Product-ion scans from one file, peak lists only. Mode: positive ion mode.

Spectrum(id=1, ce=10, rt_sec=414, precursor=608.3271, ms2=[(607.3654,1),(607.3715,1),(607.8631,1),(608.3266,100)])

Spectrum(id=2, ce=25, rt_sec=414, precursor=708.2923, ms2=[(84.0806,9),(102.0546,4),(110.0710,21),(129.1020,100),(130.1053,6),(189.0867,8),(207.0974,11),(223.1075,37),(224.1109,4),(251.1026,8),(292.1653,4),(316.1133,4),(344.1563,4),(379.1975,7),(384.6671,5),(510.2389,5),(708.2922,7)])

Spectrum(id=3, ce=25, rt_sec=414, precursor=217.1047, ms2=[(56.9650,1),(70.0653,1),(72.0810,1),(80.9480,1),(84.0810,1),(84.9598,1),(91.0544,1),(112.0758,1),(114.9717,4),(126.0915,1),(131.0016,1),(132.9822,1),(144.0809,1),(149.0122,4),(152.0708,1),(167.0227,2),(176.9721,2),(177.0072,1),(194.9826,2),(198.0585,1),(198.1125,2),(200.1282,3),(217.1048,100)])

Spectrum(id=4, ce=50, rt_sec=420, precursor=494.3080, ms2=[(110.0964,4),(118.0862,4),(153.1022,7),(154.0862,100),(155.0895,7),(171.1127,13),(172.0968,25),(196.1444,13),(197.1284,17),(214.1551,4),(342.2021,4)])

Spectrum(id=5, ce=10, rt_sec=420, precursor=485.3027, ms2=[(484.3035,1),(484.8067,1),(484.9785,1),(485.3029,100)])

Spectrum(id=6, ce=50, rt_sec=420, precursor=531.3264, ms2=[(110.0965,3),(118.0863,6),(153.1023,3),(154.0862,100),(155.0895,7),(171.1128,5),(172.0968,21),(196.1445,10),(197.1285,15),(214.1550,3),(324.1918,4),(342.2023,6)])

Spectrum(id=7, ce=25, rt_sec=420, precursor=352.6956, ms2=[(60.0557,5),(70.0652,23),(72.0808,10),(112.0869,12),(115.0866,3),(116.0706,6),(120.0808,11),(141.1022,9),(158.0924,11),(175.1189,22),(183.1240,6),(284.1352,3),(287.1610,4),(301.1764,32),(301.6778,11),(305.1607,4),(322.1873,13),(330.7005,100),(331.2021,31),(331.7033,4),(339.2140,7),(352.6954,35)])

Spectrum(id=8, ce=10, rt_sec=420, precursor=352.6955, ms2=[(288.9290,1),(330.7005,4),(331.2017,1),(352.6954,100)])

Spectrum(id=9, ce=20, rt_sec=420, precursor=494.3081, ms2=[(154.0860,2),(171.1126,1),(172.0968,7),(215.1389,1),(263.1602,2),(342.2022,12),(343.2054,1),(359.2280,1),(363.2316,1),(400.2494,3),(408.7631,1),(409.2645,1),(433.2657,4),(485.3023,2),(485.7982,1),(494.3079,100)])

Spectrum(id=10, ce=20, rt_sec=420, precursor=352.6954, ms2=[(70.0652,4),(72.0808,4),(112.0869,4),(158.0922,4),(175.1188,10),(284.1354,3),(301.1763,10),(301.6779,3),(322.1871,6),(330.7005,94),(331.2019,28),(331.7031,4),(352.6953,100)])

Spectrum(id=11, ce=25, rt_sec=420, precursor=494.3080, ms2=[(154.0862,23),(171.1127,9),(172.0967,48),(173.1001,2),(189.1232,4),(197.1282,3),(215.1388,4),(263.1597,16),(324.1916,3),(336.7182,2),(342.2021,56),(343.2054,8),(359.2285,4),(363.2313,8),(363.7332,2),(367.2341,2),(400.2496,11),(400.7509,5),(408.7629,8),(409.2649,3),(421.7716,2),(433.2658,14),(485.3030,4),(485.7983,4),(494.3079,100)])

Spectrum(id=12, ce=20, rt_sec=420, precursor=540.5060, ms2=[(86.0954,71),(87.0987,3),(110.0702,7),(156.0758,36),(183.1119,6),(201.1225,17),(229.1175,28),(230.1210,3),(308.1584,12),(344.1445,3),(536.0030,8),(536.2536,14),(536.5039,7),(536.7547,3),(540.5057,100)])

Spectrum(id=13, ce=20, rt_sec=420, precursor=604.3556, ms2=[(172.0961,2),(263.1595,11),(342.2018,42),(343.2049,3),(433.2653,30),(434.2686,3),(604.3553,100)])

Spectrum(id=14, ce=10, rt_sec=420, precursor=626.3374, ms2=[(626.3372,100)])

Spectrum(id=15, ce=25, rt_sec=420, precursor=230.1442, ms2=[(99.0679,5),(110.0965,11),(118.0863,14),(126.0913,3),(135.1128,6),(143.0814,3),(154.0863,100),(155.0896,7),(158.1091,5),(172.0968,58),(173.1003,4),(185.0961,3),(197.1285,61),(198.1320,5)])

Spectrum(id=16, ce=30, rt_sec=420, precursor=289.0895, ms2=[(90.9768,3),(166.8666,1),(177.0070,1),(231.0839,26),(232.0873,1),(237.9084,2),(289.0893,100)])

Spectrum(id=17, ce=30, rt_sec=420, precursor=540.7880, ms2=[(70.0654,16),(84.0811,18),(86.0967,55),(110.0715,83),(111.0746,5),(116.0708,100),(117.0740,4),(129.1024,25),(138.0663,7),(153.1022,5),(156.0770,13),(171.1130,11),(185.0921,5),(201.1236,6),(203.1027,70),(204.1062,5),(239.1141,15),(240.1344,7),(249.0984,10),(258.1449,4),(267.1088,44),(268.1124,4),(362.1824,7),(371.1926,4),(380.1926,9),(430.7347,5),(439.7405,4),(483.2558,6),(508.2512,10),(540.7876,4)])

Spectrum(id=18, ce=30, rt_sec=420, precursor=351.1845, ms2=[(70.0653,100),(71.0686,3),(72.0809,4),(110.0714,5),(136.0758,19),(165.0548,4),(182.0813,4),(195.0877,4),(239.1139,31),(279.1327,7)])

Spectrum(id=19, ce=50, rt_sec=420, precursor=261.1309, ms2=[(55.0542,8),(55.9344,12),(56.9649,100),(57.0698,5),(58.0652,24),(59.0730,10),(67.0542,7),(69.0699,7),(72.0807,6),(79.0542,11),(81.0698,8),(84.0443,5),(84.9597,69),(85.0284,16),(91.0541,10),(93.0572,8),(93.0698,10),(102.9703,14),(105.0697,7),(106.0650,9),(111.8918,8),(120.0807,10),(121.0171,7),(129.9023,10),(130.0652,34),(146.0600,10),(147.9129,13),(158.0599,23),(165.9236,18),(174.0549,9),(183.9340,6),(190.9533,17),(192.9489,5),(210.9210,6),(246.9107,7),(261.1308,58)])

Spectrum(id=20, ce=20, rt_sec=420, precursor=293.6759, ms2=[(153.1024,4),(154.0863,24),(171.1129,5),(172.0969,78),(173.1003,5),(193.1385,4),(197.1285,6),(212.1336,5),(221.1390,55),(230.1443,100),(270.1813,10),(288.1918,23),(293.6762,8)])

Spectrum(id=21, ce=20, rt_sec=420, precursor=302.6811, ms2=[(154.0863,4),(172.0969,19),(221.1392,16),(230.1444,100),(288.1919,10)])

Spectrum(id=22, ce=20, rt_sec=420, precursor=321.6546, ms2=[(154.0863,1),(172.0969,4),(236.1100,1),(249.1178,5),(258.1326,3),(321.6548,100)])

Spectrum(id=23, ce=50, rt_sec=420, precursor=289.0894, ms2=[(55.0542,9),(55.9343,8),(56.9648,84),(67.0542,10),(70.0652,14),(72.0807,10),(79.0541,9),(81.0699,11),(84.0807,8),(84.9597,100),(90.9766,18),(91.0542,12),(93.0699,10),(98.9753,16),(102.9703,29),(116.9859,18),(120.9808,19),(129.9024,10),(131.0015,12),(134.9964,24),(146.9964,20),(147.9130,12),(149.0121,20),(158.9963,12),(161.0121,16),(165.9235,28),(166.8664,72),(175.9077,8),(177.0070,38),(182.9261,10),(183.9340,17),(192.9106,13),(193.9185,11),(210.9211,18),(231.0838,88),(289.0895,14)])

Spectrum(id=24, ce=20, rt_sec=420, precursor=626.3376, ms2=[(172.0964,1),(215.1390,1),(626.3372,100)])

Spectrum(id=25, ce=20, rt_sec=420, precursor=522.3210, ms2=[(154.0860,2),(171.1125,2),(172.0968,10),(215.1387,3),(263.1598,2),(342.2020,9),(343.2049,1),(415.2555,2),(436.7758,2),(503.5007,1),(513.3161,2),(515.6579,1),(522.3212,100)])

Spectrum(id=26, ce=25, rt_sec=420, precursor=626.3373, ms2=[(154.0859,2),(172.0966,2),(215.1388,2),(498.2890,1),(626.3370,100)])

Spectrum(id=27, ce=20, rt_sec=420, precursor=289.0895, ms2=[(90.9768,1),(220.9345,1),(231.0840,2),(237.9085,1),(289.0894,100)])

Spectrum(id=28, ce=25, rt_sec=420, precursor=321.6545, ms2=[(154.0862,6),(172.0968,16),(173.1002,1),(185.0942,1),(212.0994,2),(219.1073,1),(236.1099,6),(249.1178,30),(258.1325,11),(263.1601,1),(301.1072,1),(321.6548,100)])

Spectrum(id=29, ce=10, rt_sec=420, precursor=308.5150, ms2=[(86.0965,100),(87.0997,5),(199.1804,53),(200.1839,6),(218.1499,35),(225.9117,7),(227.1752,29),(243.9222,7)])

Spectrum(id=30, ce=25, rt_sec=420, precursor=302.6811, ms2=[(101.0598,3),(111.0441,4),(154.0863,35),(158.1091,6),(171.1128,4),(172.0969,85),(173.1002,5),(197.1285,15),(221.1391,38),(230.1444,100),(263.1601,4),(270.1813,16),(288.1918,39),(289.1951,4)])

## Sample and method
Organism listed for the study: Homo sapiens
Study: Recurrent unidentified spectra of human plasma (consensus spectra)
